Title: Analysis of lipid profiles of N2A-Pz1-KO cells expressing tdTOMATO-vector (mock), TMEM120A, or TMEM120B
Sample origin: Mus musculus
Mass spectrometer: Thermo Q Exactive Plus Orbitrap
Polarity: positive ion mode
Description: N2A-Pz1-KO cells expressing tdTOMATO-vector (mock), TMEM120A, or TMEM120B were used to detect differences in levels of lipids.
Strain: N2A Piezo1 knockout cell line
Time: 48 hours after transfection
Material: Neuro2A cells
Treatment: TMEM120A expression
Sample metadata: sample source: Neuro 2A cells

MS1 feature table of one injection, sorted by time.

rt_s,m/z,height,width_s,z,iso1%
845,687.4410,2.3e5,8,-,-
845,738.5485,2.0e5,13,-,-
845,906.3551,1.4e5,4,-,-
845,779.5767,7.0e5,12,-,-
845,787.6581,6.6e5,11,-,-
845,683.4888,3.2e5,9,-,-
845,824.6429,2.5e5,10,-,-
845,661.5432,1.4e5,4,-,-
846,799.6056,6.8e5,8,2,85
846,723.5105,2.5e5,13,-,-
846,827.6337,2.1e5,17,-,-
846,889.7353,7.6e5,10,1,70
846,876.7227,3.3e5,9,-,-
846,551.3041,1.7e5,4,-,-
846,495.2455,1.7e5,4,-,-
846,757.5820,1.5e5,5,-,-
846,787.9112,1.3e5,8,-,-
847,778.5890,5.0e5,11,1,46
847,495.2380,2.4e5,9,-,-
847,694.4948,2.3e5,10,-,-
847,618.5658,7.3e5,13,-,-
847,1020.3446,4.6e5,12,-,-
847,548.5393,4.5e5,12,-,-
847,541.4818,3.9e5,9,-,-
847,873.6390,3.5e5,9,-,-
847,800.6409,1.8e5,3,-,-
847,785.6241,1.8e5,9,-,-
847,633.5270,9.6e4,5,-,-
848,686.4378,7.2e5,12,-,-
848,720.5545,7.1e5,12,-,-
848,793.6295,2.4e5,11,-,-
848,860.6359,1.8e5,10,-,-
848,588.5312,1.0e5,4,-,-
848,826.6302,5.0e5,7,-,-
848,807.6294,3.2e5,6,-,-
848,605.5493,2.9e5,11,-,-
848,776.5553,2.1e5,17,-,-
848,782.6496,1.8e5,11,-,-
848,767.5396,1.6e5,7,-,-
848,496.5080,1.5e5,8,-,-
848,499.4713,1.5e5,5,-,-
848,788.3729,1.4e5,4,-,-
848,819.5692,1.1e5,8,-,-
849,823.6386,7.3e5,13,-,-
849,608.5240,5.7e5,14,-,-
849,524.4748,5.4e5,10,-,-
849,798.5894,5.3e5,10,-,-
849,790.5588,5.0e5,27,-,-
849,774.6537,4.3e5,6,-,-
849,818.6426,2.8e5,13,-,-
849,787.0997,1.6e5,5,-,-
849,403.2319,1.1e5,22,-,-
849,789.3341,6.3e5,9,-,-
849,749.5780,6.2e5,12,-,-
849,874.6865,3.9e5,9,-,-
849,806.6253,3.5e5,16,-,-
849,983.2723,3.3e5,12,-,-
849,379.2512,2.8e5,3,-,-
849,542.4852,2.3e5,8,-,-
849,646.6122,2.0e5,6,-,-
849,870.6544,1.9e5,7,-,-
849,826.5698,1.8e5,8,-,-
849,808.6641,1.5e5,5,-,-
849,586.5400,1.5e5,8,-,-
849,810.3126,1.4e5,3,-,-
849,568.5566,1.4e5,7,-,-
849,628.8590,1.0e5,5,-,-
849,610.1832,9.5e4,9,-,-
850,850.6788,4.4e5,13,-,-
850,721.5056,3.3e5,8,-,-
850,1021.3485,3.0e5,9,-,-
850,482.5118,2.4e5,12,-,-
850,710.5171,2.4e5,13,-,-
850,563.4638,4.4e5,10,1,51
850,619.5691,2.5e5,10,-,-
850,948.7245,2.3e5,4,-,-
850,722.5260,2.0e5,6,-,-
851,821.5864,2.4e5,8,-,-
851,847.6883,2.1e5,9,-,-
851,979.3205,4.6e5,10,-,-
851,813.1155,2.3e5,5,-,-
851,645.5846,1.8e5,10,-,-
851,668.5964,1.2e5,4,-,-
852,776.6163,8.1e5,11,-,-
852,946.7171,1.7e5,12,-,-
852,947.7202,1.7e5,5,-,-
852,833.6717,1.2e5,10,-,-
852,689.6428,1.2e5,8,-,-
852,693.5609,1.2e5,12,-,-
852,775.6576,1.1e5,5,-,-
852,778.6208,1.1e5,10,-,-
852,695.4982,9.4e4,3,-,-
852,962.2939,7.8e5,12,-,-
852,865.6500,3.9e5,11,-,-
852,972.7328,2.3e5,7,-,-
852,605.5226,1.7e5,9,-,-
852,915.7508,1.5e5,7,-,-
852,949.7280,1.5e5,10,-,-
852,686.5550,1.4e5,10,-,-
852,332.1485,1.3e5,5,-,-
852,848.6921,1.2e5,7,-,-
852,988.3188,1.2e5,9,-,-
853,367.3350,2.8e5,5,-,-
853,806.3614,2.3e5,13,-,-
853,372.3182,1.4e5,9,-,-
853,1005.3448,1.3e5,5,-,-
853,356.3514,9.2e4,6,-,-
853,800.6700,8.3e5,11,-,-
853,773.6509,8.1e5,12,-,-
853,592.5654,6.3e5,11,1,41
853,777.6193,5.0e5,11,-,-
853,878.6829,2.3e5,9,-,-
853,606.5360,1.7e5,4,-,-
853,660.5409,1.2e5,5,-,-
854,758.2207,7.4e5,11,1,62
854,658.5605,1.9e5,15,-,-
854,605.5351,1.9e5,5,-,-
854,516.4980,1.6e5,7,-,-
854,612.5559,1.4e5,7,-,-
854,843.6555,1.3e5,4,-,-
854,574.4823,1.2e5,9,-,-
854,781.5925,8.3e5,14,-,-
854,589.4793,7.0e5,10,1,32
854,864.6467,5.9e5,10,-,-
854,804.6370,5.1e5,12,-,-
854,875.6915,1.8e5,13,-,-
854,752.6325,1.8e5,12,-,-
854,461.3660,1.2e5,20,-,-
854,740.5568,9.9e4,4,-,-
855,658.5396,4.7e5,11,1,45
855,779.6080,1.8e5,5,-,-
855,922.6510,1.4e5,9,-,-
855,825.6177,1.4e5,5,-,-
855,654.6020,9.8e4,10,-,-
855,892.6620,1.8e5,15,-,-
856,567.4974,3.3e5,9,1,46
856,889.3284,2.3e5,10,-,-
856,844.6042,1.8e5,9,-,-
856,742.5377,1.4e5,6,-,-
856,574.5548,9.3e4,10,-,-
856,635.5430,4.9e5,13,1,23
856,718.5970,3.9e5,10,-,-
856,311.2574,3.1e5,11,1,29
856,801.6731,2.3e5,10,-,-
856,896.6338,2.1e5,5,-,-
856,593.5132,1.8e5,10,-,-
856,973.7360,1.6e5,11,-,-
856,904.8313,1.4e5,10,-,-
856,633.5271,9.2e4,7,-,-
857,572.5242,5.4e5,12,1,39
857,550.4906,4.0e5,12,-,-
857,620.5961,1.7e5,2,-,-
857,780.1112,1.5e5,5,-,-
857,920.6357,1.2e5,3,-,-
857,548.5034,1.1e5,4,-,-
858,822.6004,4.8e5,14,-,-
858,576.5060,1.8e5,15,-,-
858,580.5656,1.6e5,11,-,-
858,906.3547,1.5e5,9,-,-
858,806.6045,1.4e5,14,-,-
858,539.5028,1.3e5,14,-,-
858,793.1176,1.3e5,10,-,-
858,1062.2878,1.3e5,9,-,-
858,900.6671,1.2e5,13,-,-
858,879.6864,9.9e4,11,-,-
858,707.5770,5.1e5,14,-,-
858,1177.8276,2.5e5,13,-,-
858,480.5131,2.3e5,13,-,-
858,542.5136,1.6e5,9,-,-
858,624.4203,1.3e5,13,-,-
858,700.2513,1.2e5,9,-,-
858,316.3203,1.0e5,12,-,-
859,615.4949,3.7e5,12,-,-
859,875.7557,2.2e5,9,1,58
859,699.2548,1.5e5,13,-,-
859,537.4871,1.5e5,10,-,-
859,754.6156,1.4e5,5,-,-
859,652.6703,1.2e5,10,-,-
859,833.6908,1.1e5,11,-,-
859,829.6494,6.7e5,15,-,-
859,685.5585,2.7e5,5,-,-
859,694.5972,2.0e5,9,-,-
859,638.5712,1.5e5,5,-,-
859,482.4045,1.0e5,6,-,-
860,1077.3074,7.1e5,11,1,45
860,823.6028,2.6e5,11,-,-
860,606.5082,1.3e5,7,-,-
860,481.5166,1.2e5,8,-,-
860,731.6050,1.2e5,15,-,-
860,825.6834,1.2e5,6,-,-
860,495.5240,3.3e5,11,-,-
860,930.8472,1.5e5,7,-,-
860,1082.2625,1.4e5,8,-,-
860,671.6004,1.2e5,6,-,-
860,596.6445,9.4e4,9,-,-
861,785.6682,5.6e5,12,-,-
861,876.6580,3.7e5,16,-,-
861,698.2538,2.7e5,11,-,-
861,845.6463,1.6e5,18,-,-
861,616.4983,1.5e5,15,-,-
861,684.5550,3.6e5,9,-,-
861,849.6549,2.0e5,11,-,-
861,719.5996,1.9e5,9,-,-
861,810.6520,1.7e5,13,-,-
862,565.5659,7.5e5,14,1,43
862,778.6480,3.8e5,12,-,-
862,790.6758,2.3e5,12,-,-
862,714.5870,1.7e5,23,-,-
862,346.3325,1.7e5,10,-,-
862,647.5642,1.4e5,7,-,-
862,806.6460,9.6e4,6,-,-
862,646.5608,1.9e5,13,-,-
862,720.6133,1.7e5,13,-,-
862,766.6536,1.4e5,8,-,-
863,825.6540,4.7e5,13,-,-
863,575.5028,4.6e5,13,-,-
863,836.6677,3.6e5,16,1,31
863,848.6509,3.0e5,13,-,-
863,832.6888,1.9e5,7,-,-
863,764.6422,1.5e5,13,-,-
863,708.5800,1.5e5,11,-,-
863,1178.8313,1.5e5,13,-,-
863,478.4976,1.3e5,10,-,-
863,854.6614,1.2e5,5,1,58
863,807.1341,9.6e4,3,-,-
863,792.6378,8.2e5,12,-,-
863,688.5709,2.5e5,15,1,43
863,917.7669,1.0e5,6,-,-
863,301.1403,9.7e4,8,-,-
863,832.2613,9.7e4,12,-,-
864,809.6492,3.7e5,15,-,-
864,735.5971,2.7e5,13,-,-
864,861.7401,1.6e5,12,-,-
864,786.6712,1.5e5,10,-,-
864,808.6408,1.5e5,11,-,-
864,537.8783,1.0e5,17,-,-
864,574.5401,9.7e4,7,-,-
864,588.5570,2.3e5,8,-,-
864,553.5659,1.7e5,9,-,-
864,510.5432,1.5e5,9,-,-
864,563.5026,1.3e5,10,-,-
864,833.7095,1.2e5,15,-,-
864,821.6810,1.1e5,5,-,-
865,824.6508,8.2e5,16,-,-
865,811.6842,4.9e5,13,-,-
865,604.5774,3.7e5,12,-,-
865,633.6148,2.0e5,9,-,-
865,650.0043,1.5e5,132,-,-
865,715.5900,9.2e4,6,-,-
865,876.7036,6.9e5,13,1,56
865,664.5869,1.1e5,10,-,-
866,835.2369,2.2e5,11,-,-
866,820.6775,1.1e5,12,-,-
866,810.6806,8.4e5,13,-,-
866,611.5599,8.2e5,15,1,37
866,598.5397,7.9e5,12,1,40
866,835.6646,7.7e5,15,-,-
866,783.6079,6.3e5,12,-,-
866,834.6567,2.2e5,11,-,-
866,709.6311,1.1e5,4,-,-
867,832.2390,6.7e5,13,-,-
867,577.5739,1.9e5,12,-,-
867,793.6398,1.5e5,13,-,-
867,931.8500,1.1e5,9,-,-
867,819.6929,1.1e5,8,-,-
867,762.6365,8.1e5,13,1,52
867,509.5399,2.6e5,13,-,-
867,906.8468,1.6e5,11,1,73
867,332.1486,1.5e5,21,-,-
867,732.2693,1.3e5,4,-,-
868,641.5107,2.0e5,16,1,60
868,708.6279,1.5e5,11,-,-
868,648.5553,1.4e5,15,-,-
868,890.6613,1.4e5,24,-,-
868,624.5553,6.7e5,11,-,-
868,833.2397,5.0e5,13,-,-
868,657.6213,1.8e5,11,-,-
868,665.5105,1.7e5,15,-,-
868,622.6127,1.6e5,13,-,-
868,632.5816,1.4e5,8,-,-
868,593.5016,1.4e5,10,-,-
868,658.5971,1.2e5,10,-,-
868,794.6419,1.2e5,11,-,-
869,614.5713,5.8e5,6,-,-
869,576.5705,4.0e5,11,-,-
869,1071.5826,2.1e5,12,1,64
869,616.5638,1.5e5,10,-,-
869,808.6199,1.2e5,13,-,-
869,883.2785,9.4e4,5,-,-
869,974.7488,3.8e5,12,-,-
869,820.6583,2.1e5,14,-,-
869,637.5754,2.1e5,12,-,-
869,839.6984,1.8e5,11,1,61
870,850.6666,4.6e5,15,-,-
870,615.5751,3.8e5,9,1,21
870,834.2368,3.6e5,13,-,-
870,629.5704,3.1e5,11,1,41
870,600.5193,1.8e5,12,-,-
870,619.5286,1.1e5,4,-,-
870,1160.0004,9.8e4,3,-,-
871,826.6676,7.1e5,16,1,64
871,845.6713,3.5e5,12,-,-
871,648.6039,3.4e5,11,-,-
871,625.5587,2.8e5,10,-,-
871,976.7558,2.8e5,12,-,-
871,932.8626,2.0e5,12,1,77
871,902.7194,1.4e5,9,-,-
871,601.5191,1.3e5,15,-,-
871,315.1221,1.3e5,106,-,-
871,627.5549,1.2e5,15,-,-
871,656.6177,4.1e5,9,-,-
871,572.5610,3.0e5,10,-,-
871,975.7523,2.8e5,11,-,-
871,848.6139,1.5e5,18,-,-
871,716.6752,1.4e5,15,-,-
871,603.5895,1.4e5,10,-,-
871,921.6967,1.2e5,13,-,-
871,618.5448,1.2e5,7,-,-
872,1186.0156,1.2e5,7,-,-
872,522.5966,1.1e5,9,-,-
872,792.6121,1.1e5,7,-,-
872,652.5559,5.0e5,9,1,25
872,686.5920,4.7e5,15,1,45
872,570.5172,4.2e5,11,-,-
872,790.6868,1.6e5,9,-,-
872,671.6367,1.4e5,11,-,-
872,628.5869,1.2e5,6,-,-
873,592.4985,6.7e5,9,-,-
873,756.6336,2.3e5,15,-,-
873,511.4989,1.5e5,10,-,-
873,773.2735,1.4e5,8,-,-
873,682.5761,1.3e5,16,-,-
873,824.6154,4.9e5,13,1,52
873,687.5741,4.8e5,11,-,-
873,602.5859,3.0e5,11,-,-
873,851.6699,2.7e5,16,-,-
873,798.6802,2.2e5,11,1,56
873,804.6470,2.2e5,11,1,60
873,629.6050,1.6e5,11,-,-
873,902.6828,1.5e5,9,-,-
873,555.5248,1.2e5,9,-,-
873,916.6772,1.1e5,7,-,-
873,846.6934,1.1e5,9,-,-
873,695.7014,9.9e4,3,-,-
873,730.6910,9.7e4,11,-,-
874,869.6808,8.1e5,14,1,29
874,677.5680,5.5e5,11,1,52
874,803.6892,3.3e5,9,-,-
874,785.6239,3.2e5,12,-,-
874,558.4873,2.4e5,13,1,52
874,654.6021,1.3e5,6,-,-
874,733.7169,1.0e5,8,-,-
874,314.2764,6.4e5,11,-,-
874,670.6333,2.6e5,10,-,-
874,977.7593,1.7e5,11,-,-
874,668.5942,1.4e5,10,-,-
874,564.4980,1.4e5,10,-,-
874,372.3183,1.1e5,9,-,-
875,827.6981,3.2e5,12,1,63
875,981.8205,1.4e5,10,-,-
875,642.5787,1.3e5,9,-,-
875,958.8777,1.2e5,8,1,67
875,371.2039,1.1e5,193,-,-
875,830.6620,7.3e5,13,1,66
875,682.6333,4.8e5,11,1,61
875,772.2729,1.6e5,9,-,-
875,674.5925,1.6e5,16,-,-
875,640.6225,1.4e5,10,-,-
875,608.5608,1.3e5,6,-,-
875,633.4845,1.2e5,5,-,-
875,674.5703,1.1e5,7,-,-
875,353.1741,9.2e4,10,-,-
876,784.6208,5.2e5,13,-,-
876,906.2580,5.2e5,10,1,77
876,535.5079,4.6e5,10,1,50
876,628.6016,2.9e5,10,-,-
876,619.5170,2.4e5,9,-,-
876,670.5969,2.3e5,25,-,-
876,360.1799,1.9e5,34,-,-
876,660.6129,1.9e5,17,-,-
876,810.6350,1.5e5,13,-,-
876,668.6182,1.5e5,11,-,-
876,789.6833,1.4e5,3,-,-
876,642.5927,1.2e5,7,-,-
876,627.5341,2.7e5,13,-,-
876,665.5794,2.3e5,4,-,-
876,709.6522,1.5e5,9,-,-
876,669.5653,1.5e5,11,-,-
876,597.5357,1.4e5,5,-,-
876,576.5044,1.2e5,10,-,-
876,599.5796,1.2e5,7,-,-
876,696.6129,1.1e5,11,-,-
876,430.2581,9.8e4,12,-,-
877,340.2922,3.8e5,12,-,-
877,696.6491,2.5e5,12,1,53
877,762.5888,1.8e5,6,-,-
877,541.5185,1.7e5,13,-,-
877,649.5154,1.4e5,7,-,-
877,716.6026,1.2e5,10,-,-
877,458.4198,1.0e5,4,-,-
